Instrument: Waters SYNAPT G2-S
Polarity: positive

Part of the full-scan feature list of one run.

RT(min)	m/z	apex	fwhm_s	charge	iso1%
0.62	585.3346	8.3e2	13	-	-
0.62	877.7189	7.2e2	61	-	-
0.62	538.5831	6.6e2	9	-	-
0.62	394.2980	5.7e2	42	-	-
0.62	520.3293	5.6e2	17	-	-
0.62	430.3892	5.4e2	9	-	-
0.64	341.2986	9.9e2	5	-	-
0.64	579.5297	6.7e2	16	-	-
0.64	141.9585	5.1e2	117	-	-
0.64	397.2677	4.9e2	8	-	-
0.67	896.7226	1.0e3	17	-	-
0.67	898.7254	8.6e2	10	-	-
0.67	881.7414	7.7e2	10	-	-
0.67	855.7345	7.2e2	19	-	-
0.67	570.3752	6.8e2	9	-	-
0.67	192.9402	6.6e2	32	-	-
0.69	895.6979	1.2e3	13	-	-
0.69	479.2682	1.2e3	17	-	-
0.69	585.3439	9.6e2	18	-	-
0.69	122.0708	9.1e2	37	-	-
0.69	705.5068	7.0e2	24	-	-
0.69	427.2816	6.9e2	10	-	-
0.69	381.1764	5.0e2	4	-	-
0.71	230.2469	8.7e2	54	-	-
0.71	215.1250	8.4e2	39	-	-
0.71	874.7804	6.0e2	25	-	-
0.71	869.7042	5.6e2	9	-	-
0.71	425.3235	5.5e2	112	-	-
0.71	339.3426	5.1e2	43	-	-
0.72	495.4384	7.2e2	10	-	-
0.72	664.4599	6.2e2	13	-	-
0.72	390.1206	5.4e2	15	-	-
0.72	309.2043	5.1e2	12	-	-
0.72	537.3237	4.8e2	9	-	-
0.74	575.5034	1.3e3	13	-	-
0.74	895.7244	1.2e3	18	-	-
0.74	577.5037	1.1e3	18	-	-
0.74	921.7212	9.3e2	23	-	-
0.74	570.4215	7.0e2	28	-	-
0.74	269.0983	5.3e2	19	-	-
0.74	752.5812	5.1e2	40	-	-
0.74	483.3585	4.9e2	15	-	-
0.74	95.0855	4.8e2	22	-	-
0.76	295.1994	7.9e2	16	-	-
0.76	894.6937	6.5e2	21	-	-
0.76	719.5159	6.4e2	35	-	-
0.76	870.7009	5.5e2	7	-	-
0.78	442.2980	9.1e2	39	-	-
0.78	365.1960	7.6e2	13	-	-
0.78	149.0824	5.3e2	24	-	-
0.78	581.3988	5.3e2	7	-	-
0.78	301.1399	4.8e2	21	-	-
0.79	621.4903	1.4e3	8	-	-
0.79	599.4981	1.2e3	15	-	-
0.79	556.3466	8.3e2	10	-	-
0.79	576.5052	7.0e2	28	-	-
0.79	357.2374	6.6e2	41	-	-
0.79	592.1301	5.5e2	19	-	-
0.79	240.2305	5.3e2	13	-	-
0.79	920.7129	5.2e2	28	-	-
0.79	192.1247	4.8e2	10	-	-
0.83	112.0868	1.3e3	74	-	-
0.83	217.1045	1.3e3	6	-	-
0.83	923.7418	8.2e2	21	-	-
0.83	871.7190	6.4e2	14	-	-
0.83	523.4613	5.9e2	15	-	-
0.83	163.0744	5.8e2	15	-	-
0.83	163.0975	5.7e2	55	-	-
0.83	427.3051	5.5e2	43	-	-
0.85	126.1024	9.8e2	33	-	-
0.85	659.4990	9.6e2	31	-	-
0.85	398.3867	8.0e2	13	-	-
0.85	869.6894	7.9e2	22	1	54
0.85	179.1281	7.0e2	21	-	-
0.85	881.7407	6.7e2	17	-	-
0.85	599.3694	5.7e2	10	-	-
0.85	381.1720	5.4e2	23	-	-
0.85	840.6360	5.3e2	52	-	-
0.85	437.2588	5.1e2	12	-	-
0.86	603.5160	7.8e2	14	-	-
0.86	271.2627	7.4e2	18	-	-
0.86	614.4506	7.4e2	28	-	-
0.86	367.3355	5.3e2	22	-	-
0.86	309.1990	5.1e2	16	-	-
0.88	137.9871	8.1e2	35	-	-
0.88	338.3324	7.5e2	13	-	-
0.88	643.5203	6.7e2	20	-	-
0.88	183.0940	6.5e2	23	-	-
0.88	647.4473	6.1e2	8	-	-
0.90	313.2747	7.4e2	18	-	-
0.90	922.7372	5.5e2	14	-	-
0.90	879.7211	5.0e2	4	-	-
0.90	348.0673	5.0e2	7	-	-
0.91	297.2156	1.4e3	94	-	-
0.91	853.7224	9.8e2	14	-	-
0.91	604.5253	6.9e2	18	-	-
0.93	295.1945	1.5e3	12	-	-
0.93	517.4007	9.8e2	12	-	-
0.93	509.4478	4.8e2	10	-	-
0.93	495.4354	4.8e2	8	-	-
0.95	397.3746	1.0e3	11	-	-
0.95	893.7080	9.3e2	5	-	-
0.95	136.9310	5.9e2	19	-	-
0.95	122.0721	5.9e2	12	-	-
0.95	565.5127	5.7e2	19	-	-
0.95	211.1435	5.3e2	53	-	-
0.95	796.6175	5.3e2	11	-	-
0.95	913.7177	4.8e2	30	-	-
0.98	250.1768	1.0e3	67	-	-
0.98	621.4824	9.4e2	27	1	50
0.98	402.3549	8.1e2	28	-	-
0.98	284.2932	7.2e2	52	-	-
0.98	569.3716	6.0e2	18	-	-
0.98	817.6609	5.4e2	21	-	-
0.98	395.1629	5.2e2	13	-	-
1.00	898.7186	7.6e2	21	-	-
1.00	381.1778	6.1e2	10	-	-
1.00	170.9268	5.2e2	31	-	-
1.00	220.1755	5.2e2	19	-	-
1.00	311.2557	4.8e2	12	-	-
1.02	326.2150	8.7e2	55	-	-
1.02	335.1233	7.2e2	26	-	-
1.02	552.5060	6.5e2	25	-	-
1.02	638.4632	5.7e2	48	-	-
1.03	551.4914	9.7e2	14	-	-
1.03	592.1240	7.7e2	26	-	-
1.03	909.6903	6.4e2	48	-	-
1.03	579.5270	5.5e2	21	-	-
1.03	879.7214	5.3e2	9	-	-
1.03	879.7444	4.9e2	19	-	-
1.05	897.7354	1.5e3	10	-	-
1.05	597.0793	1.4e3	64	-	-
1.05	540.3998	8.1e2	23	-	-
1.05	855.7284	7.0e2	10	-	-
1.05	896.6854	6.7e2	5	-	-
1.05	537.3367	5.3e2	9	-	-
1.05	198.9400	5.1e2	35	-	-
1.07	397.3786	1.0e3	16	-	-
1.07	121.0646	7.0e2	7	-	-
1.07	140.9597	6.4e2	72	-	-
1.07	869.7036	6.2e2	30	-	-
1.07	601.5005	5.9e2	24	-	-
1.07	617.5101	5.4e2	27	-	-
1.07	348.0690	4.9e2	61	-	-
1.09	897.7211	1.8e3	15	-	-
1.09	919.7122	8.9e2	21	-	-
1.09	230.8910	8.1e2	6	-	-
1.09	467.3697	7.2e2	7	-	-
1.09	441.3191	7.0e2	36	-	-
1.09	891.6727	6.8e2	37	-	-
1.09	540.3854	6.7e2	29	-	-
1.09	855.7425	6.6e2	38	-	-
1.09	313.2114	5.7e2	35	-	-
1.09	186.1850	5.2e2	44	-	-
1.10	295.1995	8.1e2	33	-	-
1.10	271.2613	7.8e2	9	-	-
1.10	137.9871	7.6e2	10	-	-
1.10	599.5066	7.4e2	17	-	-
1.10	912.7063	6.3e2	44	-	-
1.10	442.3055	5.7e2	9	-	-
1.10	179.1276	5.6e2	21	-	-
1.14	457.2686	1.6e3	65	-	-
1.14	395.1663	6.9e2	7	-	-
1.14	379.2189	5.0e2	11	-	-
1.16	578.5199	8.0e2	23	-	-
1.16	140.9984	6.1e2	33	-	-
1.16	341.3039	5.0e2	26	-	-
1.17	549.4787	6.6e2	18	-	-
1.17	551.6293	5.5e2	11	-	-
1.17	522.5928	5.2e2	15	-	-
1.19	570.4134	1.0e3	5	-	-
1.19	219.0471	7.8e2	51	-	-
1.19	898.7321	7.3e2	20	-	-
1.19	552.4985	6.3e2	22	-	-
1.19	853.7125	6.3e2	33	1	65
1.19	203.1413	6.1e2	6	-	-
1.19	576.0971	6.1e2	15	-	-
1.19	604.5404	5.9e2	14	-	-
1.19	913.7071	5.9e2	9	-	-
1.19	856.7384	5.4e2	19	-	-
1.19	597.0690	5.0e2	16	-	-
1.21	575.4979	1.4e3	62	-	-
1.21	871.6994	8.6e2	10	-	-
1.21	119.0884	8.6e2	28	-	-
1.21	357.2322	8.0e2	7	-	-
1.21	882.7390	6.2e2	9	-	-
1.21	922.7388	5.9e2	26	-	-
1.21	453.3534	5.7e2	29	-	-
1.21	919.7015	5.7e2	6	-	-
1.21	841.6484	5.7e2	13	-	-
1.21	663.4370	5.3e2	4	-	-
1.22	479.2680	1.0e3	44	-	-
1.22	637.4459	6.8e2	12	-	-
1.22	614.4340	6.3e2	20	-	-
1.22	301.1385	6.0e2	16	-	-
1.22	261.1100	5.5e2	8	-	-
1.22	761.5653	5.2e2	30	-	-
1.24	893.6939	1.9e3	85	-	-
1.24	575.0895	1.1e3	21	-	-
1.24	295.1875	6.1e2	9	-	-
